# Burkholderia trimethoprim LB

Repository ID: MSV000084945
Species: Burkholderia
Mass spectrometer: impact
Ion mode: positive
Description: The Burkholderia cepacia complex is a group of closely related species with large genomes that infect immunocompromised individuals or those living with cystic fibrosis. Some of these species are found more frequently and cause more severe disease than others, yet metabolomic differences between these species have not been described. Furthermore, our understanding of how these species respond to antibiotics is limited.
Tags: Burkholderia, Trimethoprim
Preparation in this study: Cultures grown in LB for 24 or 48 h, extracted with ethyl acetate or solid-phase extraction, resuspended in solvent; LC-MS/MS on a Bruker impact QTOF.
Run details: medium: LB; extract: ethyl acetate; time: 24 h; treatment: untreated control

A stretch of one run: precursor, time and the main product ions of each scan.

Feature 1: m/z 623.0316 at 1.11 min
mz_array <- c(125.9918, 269.9385, 289.9431, 331.9540, 351.9590, 353.9561, 393.9716, 413.9770, 415.9722, 455.9868, 475.9943, 477.9893, 540.0048, 541.0079, 558.0182, 623.0310)
intensity_array <- c(9, 13, 12, 28, 14, 11, 34, 28, 15, 28, 30, 43, 71, 13, 30, 100)

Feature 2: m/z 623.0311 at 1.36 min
mz_array <- c(125.9920, 289.9443, 329.9597, 331.9521, 351.9613, 393.9708, 413.9782, 415.9719, 455.9859, 457.9832, 475.9952, 477.9901, 540.0062, 558.0178, 623.0312)
intensity_array <- c(18, 18, 13, 24, 23, 54, 41, 26, 29, 13, 34, 53, 83, 33, 100)

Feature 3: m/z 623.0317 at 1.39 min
mz_array <- c(125.9919, 269.9373, 289.9439, 290.9300, 331.9551, 333.9505, 351.9600, 393.9719, 413.9770, 415.9750, 455.9901, 457.9836, 475.9960, 477.9904, 540.0075, 558.0162, 623.0319)
intensity_array <- c(12, 13, 18, 10, 19, 11, 20, 38, 19, 17, 23, 12, 22, 37, 70, 21, 100)

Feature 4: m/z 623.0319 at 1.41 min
mz_array <- c(125.9918, 269.9392, 287.9478, 291.9389, 331.9553, 351.9588, 393.9744, 413.9765, 415.9738, 455.9900, 475.9940, 477.9913, 540.0067, 558.0166, 623.0305)
intensity_array <- c(16, 14, 10, 10, 27, 13, 37, 25, 15, 21, 27, 46, 76, 26, 100)

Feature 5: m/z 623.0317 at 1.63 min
mz_array <- c(289.9451, 290.9278, 331.9534, 351.9596, 393.9718, 413.9778, 455.9869, 475.9939, 477.9904, 540.0054, 558.0198, 623.0319)
intensity_array <- c(14, 12, 24, 13, 36, 18, 28, 24, 38, 72, 22, 100)

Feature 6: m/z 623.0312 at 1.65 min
mz_array <- c(125.9909, 289.9424, 311.9457, 331.9557, 351.9602, 393.9705, 413.9763, 415.9726, 455.9868, 475.9949, 477.9892, 540.0054, 558.0166, 623.0323)
intensity_array <- c(11, 14, 9, 22, 14, 27, 23, 18, 24, 23, 33, 72, 17, 100)

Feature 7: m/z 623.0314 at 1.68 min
mz_array <- c(125.9910, 289.9434, 290.9272, 331.9540, 351.9597, 393.9712, 413.9773, 415.9721, 455.9856, 475.9947, 477.9895, 540.0069, 558.0154, 623.0313)
intensity_array <- c(10, 16, 12, 24, 18, 36, 24, 20, 28, 28, 37, 69, 27, 100)

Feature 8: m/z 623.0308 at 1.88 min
mz_array <- c(125.9915, 269.9361, 289.9441, 331.9551, 351.9593, 393.9718, 413.9781, 415.9705, 455.9868, 475.9928, 477.9908, 540.0042, 558.0145, 623.0294)
intensity_array <- c(12, 13, 15, 33, 21, 40, 21, 20, 38, 32, 42, 81, 33, 100)

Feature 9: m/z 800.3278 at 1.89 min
mz_array <- c(280.0972, 281.1004, 283.1063, 345.0760, 363.0864, 410.1545, 410.6553, 540.2111, 540.7123, 541.2112, 605.1894)
intensity_array <- c(100, 8, 11, 11, 7, 11, 6, 32, 19, 8, 4)

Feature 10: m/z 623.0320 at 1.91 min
mz_array <- c(125.9909, 289.9457, 331.9550, 351.9619, 393.9721, 413.9793, 415.9729, 455.9881, 475.9947, 477.9898, 540.0059, 558.0168, 623.0319)
intensity_array <- c(11, 15, 16, 21, 41, 16, 18, 25, 39, 39, 67, 28, 100)

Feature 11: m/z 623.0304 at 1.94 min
mz_array <- c(289.9439, 329.9570, 331.9552, 351.9613, 393.9718, 413.9770, 415.9708, 455.9875, 475.9944, 477.9908, 540.0048, 558.0155, 623.0305)
intensity_array <- c(25, 13, 28, 23, 41, 23, 17, 25, 28, 43, 78, 36, 100)

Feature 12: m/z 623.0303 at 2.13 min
mz_array <- c(125.9915, 269.9389, 289.9431, 290.9289, 291.9371, 331.9540, 333.9487, 351.9633, 353.9564, 393.9716, 413.9766, 415.9731, 455.9869, 475.9930, 477.9879, 540.0060, 558.0157, 623.0319)
intensity_array <- c(17, 16, 12, 14, 14, 32, 14, 18, 20, 49, 35, 30, 34, 36, 51, 93, 38, 100)

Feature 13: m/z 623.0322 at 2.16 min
mz_array <- c(269.9378, 289.9435, 291.9387, 331.9552, 351.9586, 393.9708, 413.9775, 415.9732, 455.9860, 457.9823, 475.9930, 477.9898, 540.0052, 558.0149, 623.0313)
intensity_array <- c(13, 18, 11, 20, 15, 38, 22, 24, 26, 12, 24, 45, 79, 28, 100)

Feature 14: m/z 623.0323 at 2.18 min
mz_array <- c(269.9367, 289.9442, 331.9526, 393.9700, 413.9753, 415.9744, 455.9880, 475.9941, 477.9902, 540.0056, 558.0161, 623.0316)
intensity_array <- c(13, 15, 25, 39, 24, 19, 19, 29, 45, 78, 31, 100)

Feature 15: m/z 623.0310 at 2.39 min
mz_array <- c(125.9907, 289.9442, 311.9467, 331.9543, 351.9604, 393.9715, 413.9760, 415.9755, 455.9890, 475.9927, 477.9904, 540.0063, 558.0193, 623.0317)
intensity_array <- c(11, 16, 12, 23, 17, 50, 25, 24, 20, 35, 42, 75, 25, 100)

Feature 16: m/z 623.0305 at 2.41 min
mz_array <- c(125.9914, 269.9386, 289.9438, 291.9378, 331.9542, 351.9612, 393.9741, 413.9783, 415.9742, 455.9900, 475.9944, 477.9889, 540.0066, 558.0156, 623.0322)
intensity_array <- c(10, 10, 17, 10, 23, 13, 22, 23, 15, 22, 27, 44, 68, 22, 100)

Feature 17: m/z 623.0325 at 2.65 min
mz_array <- c(125.9926, 269.9374, 289.9448, 290.9310, 291.9398, 331.9543, 351.9603, 393.9700, 413.9764, 415.9735, 455.9878, 475.9969, 477.9900, 540.0060, 558.0157, 623.0305)
intensity_array <- c(13, 16, 22, 17, 15, 28, 21, 39, 18, 28, 40, 28, 48, 91, 36, 100)

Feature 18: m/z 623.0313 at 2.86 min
mz_array <- c(331.9550, 351.9625, 393.9707, 413.9781, 415.9740, 455.9878, 475.9916, 477.9894, 540.0071, 558.0166, 623.0314)
intensity_array <- c(25, 16, 44, 28, 21, 25, 24, 53, 80, 24, 100)

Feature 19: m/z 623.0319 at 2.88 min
mz_array <- c(331.9550, 351.9589, 393.9701, 413.9763, 415.9715, 455.9853, 475.9949, 477.9881, 540.0068, 558.0158, 623.0320)
intensity_array <- c(26, 22, 34, 26, 24, 29, 30, 36, 78, 26, 100)

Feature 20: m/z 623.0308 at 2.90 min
mz_array <- c(289.9433, 331.9532, 351.9601, 393.9730, 413.9764, 415.9717, 455.9875, 475.9927, 477.9900, 540.0052, 558.0175, 623.0326)
intensity_array <- c(16, 24, 13, 35, 28, 19, 23, 31, 30, 78, 25, 100)

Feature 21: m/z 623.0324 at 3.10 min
mz_array <- c(125.9926, 331.9552, 351.9593, 393.9710, 413.9803, 415.9730, 455.9870, 475.9951, 477.9892, 540.0061, 558.0158, 623.0320)
intensity_array <- c(10, 25, 19, 37, 15, 17, 22, 28, 42, 71, 19, 100)

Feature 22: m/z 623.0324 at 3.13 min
mz_array <- c(289.9449, 290.9261, 331.9532, 393.9710, 413.9773, 455.9884, 475.9964, 477.9901, 540.0071, 558.0154, 623.0323)
intensity_array <- c(14, 14, 24, 33, 18, 27, 32, 36, 76, 27, 100)

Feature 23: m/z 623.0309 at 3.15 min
mz_array <- c(289.9434, 329.9583, 331.9548, 351.9602, 353.9541, 393.9706, 413.9755, 415.9729, 455.9894, 475.9941, 477.9918, 540.0066, 558.0159, 623.0298)
intensity_array <- c(31, 16, 28, 19, 14, 49, 34, 24, 28, 31, 47, 97, 37, 100)

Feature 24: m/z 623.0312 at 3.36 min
mz_array <- c(125.9911, 351.9596, 393.9711, 413.9775, 415.9693, 455.9864, 475.9951, 477.9911, 540.0070, 558.0146, 623.0332)
intensity_array <- c(14, 18, 46, 18, 19, 23, 35, 37, 74, 29, 100)

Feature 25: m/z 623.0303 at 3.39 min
mz_array <- c(125.9916, 269.9382, 331.9563, 351.9610, 393.9720, 413.9783, 415.9721, 455.9864, 475.9944, 477.9905, 540.0070, 558.0143, 623.0320)
intensity_array <- c(12, 15, 18, 19, 34, 22, 27, 20, 25, 34, 82, 30, 100)

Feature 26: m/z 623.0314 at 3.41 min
mz_array <- c(269.9363, 290.9280, 331.9524, 351.9602, 393.9737, 413.9785, 415.9738, 455.9875, 475.9948, 477.9890, 540.0038, 558.0164, 623.0306)
intensity_array <- c(12, 13, 18, 15, 32, 23, 14, 30, 26, 28, 68, 30, 100)

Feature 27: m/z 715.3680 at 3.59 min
mz_array <- c(84.9593, 249.0909, 295.0963, 296.0997, 313.1072, 314.1116, 331.1174, 332.1215, 505.2328, 506.2361, 523.2438)
intensity_array <- c(6, 7, 91, 13, 100, 10, 67, 8, 71, 25, 25)

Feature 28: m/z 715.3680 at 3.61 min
mz_array <- c(84.9604, 249.0909, 267.0999, 285.1136, 295.0972, 296.1000, 313.1074, 314.1100, 331.1182, 505.2331, 506.2374, 523.2428)
intensity_array <- c(6, 6, 5, 6, 100, 15, 100, 12, 72, 77, 16, 27)

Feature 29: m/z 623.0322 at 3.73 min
mz_array <- c(331.9524, 351.9591, 393.9709, 413.9749, 455.9857, 475.9927, 477.9895, 540.0074, 558.0172, 623.0306)
intensity_array <- c(19, 15, 44, 30, 25, 33, 46, 71, 28, 100)

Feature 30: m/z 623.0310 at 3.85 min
mz_array <- c(289.9442, 331.9529, 351.9588, 393.9714, 413.9769, 415.9729, 455.9850, 475.9943, 477.9887, 540.0051, 558.0164, 623.0318)
intensity_array <- c(17, 25, 19, 37, 24, 23, 21, 26, 37, 78, 34, 100)

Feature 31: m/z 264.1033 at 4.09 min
mz_array <- c(70.0640, 91.0535, 120.0806, 138.0564, 160.0529, 169.0582, 199.0640, 219.0919, 220.0959, 245.1298, 247.0881, 262.0973, 264.1065)
intensity_array <- c(6, 8, 11, 4, 7, 6, 7, 38, 9, 6, 8, 8, 100)

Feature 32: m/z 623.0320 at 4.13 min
mz_array <- c(331.9543, 393.9701, 413.9770, 455.9865, 475.9926, 477.9878, 540.0081, 558.0151, 623.0312)
intensity_array <- c(24, 50, 28, 19, 39, 46, 73, 29, 100)

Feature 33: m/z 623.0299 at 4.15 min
mz_array <- c(125.9908, 289.9428, 331.9542, 351.9598, 393.9696, 413.9774, 415.9749, 455.9885, 475.9951, 477.9879, 540.0069, 558.0153, 623.0320)
intensity_array <- c(16, 20, 26, 19, 42, 27, 22, 29, 33, 34, 89, 36, 100)

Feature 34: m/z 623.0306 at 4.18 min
mz_array <- c(125.9912, 289.9442, 331.9559, 351.9596, 393.9719, 413.9770, 415.9721, 455.9878, 475.9957, 477.9898, 540.0044, 558.0162, 623.0334)
intensity_array <- c(19, 19, 19, 19, 31, 35, 19, 15, 23, 43, 67, 29, 100)

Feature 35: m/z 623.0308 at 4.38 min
mz_array <- c(331.9544, 351.9588, 393.9711, 413.9752, 415.9729, 475.9967, 477.9890, 540.0079, 558.0165, 623.0303)
intensity_array <- c(26, 12, 32, 15, 19, 23, 27, 68, 26, 100)

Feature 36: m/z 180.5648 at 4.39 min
mz_array <- c(91.0543, 115.0539, 142.0410, 142.0649, 151.0465, 160.0521, 168.0684, 169.0580)
intensity_array <- c(34, 100, 40, 28, 52, 78, 39, 52)

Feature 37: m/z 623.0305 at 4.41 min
mz_array <- c(331.9534, 351.9609, 393.9703, 413.9796, 415.9715, 455.9869, 475.9953, 477.9908, 540.0053, 558.0146, 623.0322)
intensity_array <- c(25, 29, 37, 18, 21, 19, 27, 35, 74, 26, 100)

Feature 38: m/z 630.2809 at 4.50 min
mz_array <- c(264.1025, 265.1042, 386.1615, 386.6641)
intensity_array <- c(100, 5, 31, 18)

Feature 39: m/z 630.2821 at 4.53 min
mz_array <- c(245.1272, 264.1028, 265.1057, 386.1615, 386.6642, 508.2219)
intensity_array <- c(3, 100, 6, 28, 16, 4)

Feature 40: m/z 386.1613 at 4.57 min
mz_array <- c(70.0653, 120.0808, 140.0686, 154.0740, 228.0812, 245.1291, 264.1023, 265.1035, 283.0762, 301.0869, 319.0969)
intensity_array <- c(3, 6, 5, 3, 4, 8, 100, 7, 10, 13, 8)

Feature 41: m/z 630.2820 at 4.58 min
mz_array <- c(264.1024, 265.1047, 386.1628, 386.6642, 387.1659)
intensity_array <- c(100, 6, 27, 14, 4)

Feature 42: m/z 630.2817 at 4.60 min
mz_array <- c(264.1025, 265.1043, 386.1627, 386.6645, 387.1651)
intensity_array <- c(100, 7, 25, 12, 4)

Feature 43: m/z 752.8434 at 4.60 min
mz_array <- c(264.1023, 265.1046, 386.1628, 386.6646, 508.2225, 508.7243, 509.2257)
intensity_array <- c(100, 5, 12, 6, 16, 10, 4)

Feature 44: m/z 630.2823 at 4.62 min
mz_array <- c(264.1022, 265.1056, 386.1628, 386.6640)
intensity_array <- c(100, 6, 21, 10)

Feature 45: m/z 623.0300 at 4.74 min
mz_array <- c(331.9562, 351.9604, 393.9730, 413.9768, 475.9940, 477.9881, 540.0049, 558.0184, 623.0293)
intensity_array <- c(22, 16, 30, 24, 29, 45, 68, 26, 100)

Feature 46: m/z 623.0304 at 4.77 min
mz_array <- c(331.9530, 351.9601, 393.9722, 413.9773, 415.9732, 455.9870, 475.9960, 477.9924, 540.0072, 558.0128, 623.0308)
intensity_array <- c(24, 19, 39, 20, 19, 33, 31, 35, 69, 22, 100)

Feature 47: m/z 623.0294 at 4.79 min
mz_array <- c(289.9451, 331.9537, 351.9587, 393.9716, 413.9769, 415.9731, 455.9890, 475.9941, 477.9912, 540.0064, 558.0201, 623.0320)
intensity_array <- c(19, 33, 22, 30, 24, 19, 23, 30, 33, 71, 30, 100)

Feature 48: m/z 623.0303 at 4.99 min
mz_array <- c(125.9905, 331.9560, 351.9605, 393.9696, 413.9772, 415.9729, 455.9903, 475.9934, 477.9901, 540.0060, 558.0169, 623.0304)
intensity_array <- c(12, 19, 18, 35, 23, 22, 23, 25, 37, 71, 29, 100)

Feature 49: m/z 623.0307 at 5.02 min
mz_array <- c(289.9453, 331.9531, 351.9601, 393.9711, 413.9778, 415.9748, 455.9863, 475.9944, 477.9882, 540.0071, 558.0189, 623.0318)
intensity_array <- c(20, 20, 20, 33, 19, 22, 19, 26, 23, 61, 26, 100)

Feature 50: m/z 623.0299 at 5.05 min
mz_array <- c(289.9417, 331.9536, 393.9716, 413.9821, 415.9749, 455.9877, 475.9952, 477.9891, 540.0062, 558.0164, 623.0325)
intensity_array <- c(24, 26, 28, 26, 18, 30, 29, 38, 78, 26, 100)

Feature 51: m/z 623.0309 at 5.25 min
mz_array <- c(331.9532, 351.9632, 393.9707, 413.9803, 415.9727, 455.9900, 475.9933, 477.9893, 540.0079, 558.0153, 623.0318)
intensity_array <- c(24, 17, 38, 31, 16, 25, 28, 35, 79, 35, 100)

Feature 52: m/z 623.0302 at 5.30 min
mz_array <- c(269.9381, 331.9531, 393.9720, 413.9772, 415.9728, 455.9843, 475.9937, 477.9880, 540.0042, 558.0172, 623.0308)
intensity_array <- c(13, 21, 32, 23, 15, 20, 29, 34, 65, 22, 100)

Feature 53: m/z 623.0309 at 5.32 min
mz_array <- c(125.9912, 290.9265, 331.9552, 351.9604, 393.9710, 413.9785, 455.9876, 475.9942, 477.9891, 540.0063, 558.0187, 623.0342)
intensity_array <- c(13, 19, 27, 19, 38, 19, 36, 26, 47, 86, 37, 100)

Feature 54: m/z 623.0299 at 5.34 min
mz_array <- c(125.9920, 331.9536, 351.9599, 393.9709, 413.9764, 415.9738, 455.9870, 475.9962, 477.9897, 540.0065, 558.0172, 623.0327)
intensity_array <- c(17, 27, 19, 44, 21, 22, 37, 20, 56, 87, 34, 100)

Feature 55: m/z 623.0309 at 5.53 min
mz_array <- c(329.9615, 331.9541, 393.9700, 413.9774, 415.9725, 455.9867, 475.9954, 477.9875, 540.0071, 558.0149, 623.0327)
intensity_array <- c(19, 20, 38, 24, 22, 28, 33, 47, 73, 33, 100)

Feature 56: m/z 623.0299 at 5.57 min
mz_array <- c(331.9546, 393.9706, 413.9761, 415.9726, 455.9889, 475.9949, 477.9892, 540.0040, 558.0145, 623.0304)
intensity_array <- c(27, 31, 20, 26, 34, 18, 40, 67, 20, 100)

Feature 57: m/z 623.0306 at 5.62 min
mz_array <- c(289.9428, 331.9537, 393.9704, 413.9772, 415.9682, 455.9862, 475.9927, 477.9906, 540.0067, 558.0158, 623.0322)
intensity_array <- c(17, 22, 27, 27, 19, 27, 31, 50, 81, 29, 100)

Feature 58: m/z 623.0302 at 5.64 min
mz_array <- c(125.9913, 289.9433, 393.9717, 413.9760, 455.9903, 475.9939, 477.9886, 540.0051, 558.0153, 623.0334)
intensity_array <- c(19, 21, 32, 25, 39, 29, 55, 98, 47, 100)

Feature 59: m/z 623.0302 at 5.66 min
mz_array <- c(125.9907, 269.9380, 289.9436, 331.9538, 351.9595, 393.9709, 413.9774, 415.9744, 455.9869, 475.9945, 477.9904, 540.0064, 558.0212, 623.0325)
intensity_array <- c(14, 19, 18, 34, 20, 43, 40, 33, 34, 40, 54, 95, 36, 100)

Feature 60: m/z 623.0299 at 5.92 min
mz_array <- c(125.9919, 269.9378, 289.9433, 291.9384, 331.9537, 351.9586, 393.9730, 413.9785, 415.9743, 455.9900, 475.9933, 477.9894, 540.0087, 558.0190, 623.0312)
intensity_array <- c(18, 24, 27, 18, 41, 28, 57, 28, 28, 37, 46, 68, 100, 48, 97)

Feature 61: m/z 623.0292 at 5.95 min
mz_array <- c(289.9423, 331.9556, 351.9624, 393.9709, 413.9746, 415.9747, 455.9874, 475.9941, 477.9905, 540.0070, 558.0150, 623.0320)
intensity_array <- c(17, 28, 19, 43, 18, 24, 30, 30, 38, 73, 27, 100)

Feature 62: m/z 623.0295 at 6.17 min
mz_array <- c(289.9425, 331.9539, 393.9691, 455.9859, 475.9955, 477.9899, 540.0060, 558.0180, 623.0300)
intensity_array <- c(29, 29, 47, 24, 32, 49, 90, 43, 100)

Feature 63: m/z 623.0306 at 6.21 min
mz_array <- c(331.9550, 393.9712, 413.9754, 415.9732, 455.9861, 475.9910, 477.9876, 540.0050, 558.0143, 623.0297)
intensity_array <- c(24, 43, 26, 25, 27, 32, 49, 81, 45, 100)

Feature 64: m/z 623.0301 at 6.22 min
mz_array <- c(331.9534, 351.9605, 393.9704, 415.9723, 455.9871, 475.9922, 477.9901, 540.0042, 558.0170, 623.0322)
intensity_array <- c(28, 19, 28, 22, 20, 26, 35, 68, 29, 100)

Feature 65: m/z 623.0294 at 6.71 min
mz_array <- c(331.9533, 393.9694, 455.9861, 475.9923, 477.9914, 540.0047, 558.0162, 623.0293)
intensity_array <- c(29, 29, 24, 30, 43, 99, 38, 100)

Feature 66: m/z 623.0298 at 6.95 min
mz_array <- c(291.9389, 331.9531, 351.9630, 393.9715, 413.9774, 455.9867, 475.9918, 477.9876, 540.0068, 558.0209, 623.0303)
intensity_array <- c(22, 19, 23, 34, 29, 22, 29, 47, 76, 24, 100)

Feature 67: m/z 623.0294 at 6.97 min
mz_array <- c(125.9912, 289.9450, 331.9542, 351.9604, 393.9687, 413.9795, 415.9713, 455.9842, 475.9918, 477.9911, 540.0054, 558.0188, 623.0302)
intensity_array <- c(17, 18, 23, 19, 44, 26, 18, 29, 43, 42, 85, 32, 100)

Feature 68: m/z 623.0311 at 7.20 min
mz_array <- c(331.9535, 351.9619, 373.9617, 393.9699, 413.9758, 455.9873, 475.9966, 477.9918, 540.0071, 558.0163, 623.0314)
intensity_array <- c(23, 16, 15, 44, 19, 24, 22, 41, 74, 20, 100)

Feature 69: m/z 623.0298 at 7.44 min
mz_array <- c(331.9544, 351.9588, 393.9683, 413.9774, 455.9858, 475.9939, 477.9901, 540.0057, 623.0322)
intensity_array <- c(21, 19, 36, 27, 25, 37, 24, 70, 100)

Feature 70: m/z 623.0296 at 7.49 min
mz_array <- c(331.9523, 393.9726, 455.9884, 475.9919, 477.9884, 540.0051, 558.0196, 623.0318)
intensity_array <- c(29, 33, 32, 23, 36, 83, 20, 100)

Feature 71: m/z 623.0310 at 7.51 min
mz_array <- c(125.9910, 289.9418, 331.9547, 351.9622, 393.9691, 413.9763, 415.9728, 455.9858, 475.9946, 477.9899, 540.0051, 558.0184, 623.0308)
intensity_array <- c(21, 17, 26, 23, 39, 29, 26, 30, 33, 54, 81, 27, 100)

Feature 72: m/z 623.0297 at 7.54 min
mz_array <- c(351.9595, 393.9695, 413.9769, 475.9928, 477.9865, 540.0062, 623.0313)
intensity_array <- c(23, 41, 28, 25, 32, 73, 100)

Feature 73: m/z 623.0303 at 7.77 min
mz_array <- c(290.9252, 331.9543, 351.9606, 393.9716, 413.9778, 415.9740, 455.9878, 475.9937, 477.9892, 540.0065, 558.0158, 623.0322)
intensity_array <- c(16, 28, 23, 51, 31, 28, 28, 34, 44, 96, 34, 100)

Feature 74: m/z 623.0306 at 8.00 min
mz_array <- c(289.9427, 331.9541, 351.9607, 393.9698, 413.9759, 455.9869, 475.9922, 477.9911, 540.0062, 623.0311)
intensity_array <- c(20, 26, 20, 42, 25, 43, 31, 39, 94, 100)
